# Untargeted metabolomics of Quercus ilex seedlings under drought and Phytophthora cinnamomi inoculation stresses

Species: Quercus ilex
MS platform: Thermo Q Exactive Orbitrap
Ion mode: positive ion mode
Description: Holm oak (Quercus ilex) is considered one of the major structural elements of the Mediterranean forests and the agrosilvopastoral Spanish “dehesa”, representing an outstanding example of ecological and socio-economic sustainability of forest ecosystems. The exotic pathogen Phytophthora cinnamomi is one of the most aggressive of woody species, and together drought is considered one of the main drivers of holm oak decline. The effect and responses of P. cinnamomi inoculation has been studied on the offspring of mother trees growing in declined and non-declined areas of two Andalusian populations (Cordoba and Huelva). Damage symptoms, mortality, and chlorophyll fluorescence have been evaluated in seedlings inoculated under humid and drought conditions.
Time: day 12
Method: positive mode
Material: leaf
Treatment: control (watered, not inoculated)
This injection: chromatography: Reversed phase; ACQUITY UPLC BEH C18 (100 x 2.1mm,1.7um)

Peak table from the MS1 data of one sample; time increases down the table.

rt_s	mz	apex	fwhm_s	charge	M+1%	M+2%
395	449.238	1.0e6	4	-	-	-
395	249.110	1.0e6	3	-	-	-
395	436.217	1.0e6	4	-	-	-
396	271.085	3.5e6	6	-	-	-
396	379.175	1.2e6	8	-	-	-
396	333.190	1.1e6	6	-	-	-
396	241.143	1.0e6	4	-	-	-
396	303.111	1.0e6	3	-	-	-
396	151.111	7.9e6	5	1	13	-
396	165.127	3.4e6	4	-	-	-
396	88.063	3.3e6	4	-	-	-
396	125.096	2.8e6	5	-	-	-
396	109.065	2.8e6	5	-	-	-
396	183.138	2.6e6	5	-	-	-
396	187.133	2.5e6	5	-	-	-
396	575.431	1.8e6	3	2	64	-
396	361.294	1.8e6	4	-	-	-
396	343.284	1.1e6	4	-	-	-
397	809.621	6.2e6	3	1	46	11
397	423.256	5.3e6	4	2	74	-
397	424.761	4.9e6	4	2	57	-
397	439.269	4.1e6	3	2	45	-
397	90.506	3.7e6	4	-	-	-
397	90.508	3.4e6	4	-	-	-
397	99.199	3.2e6	3	-	-	-
397	419.329	2.8e6	4	2	51	-
397	811.568	2.4e6	3	2	92	-
397	837.652	2.1e6	5	1	57	-
397	88.175	1.6e6	3	-	-	-
397	90.617	1.6e6	4	-	-	-
397	88.177	1.5e6	3	-	-	-
397	90.619	1.5e6	4	-	-	-
397	427.756	1.4e6	3	-	-	-
397	401.216	1.4e6	4	-	-	-
397	417.770	1.2e6	3	-	-	-
397	419.228	1.2e6	4	-	-	-
397	99.324	1.2e6	3	-	-	-
397	830.550	1.2e6	4	1	58	-
397	430.823	1.0e6	4	-	-	-
397	436.252	1.0e6	4	-	-	-
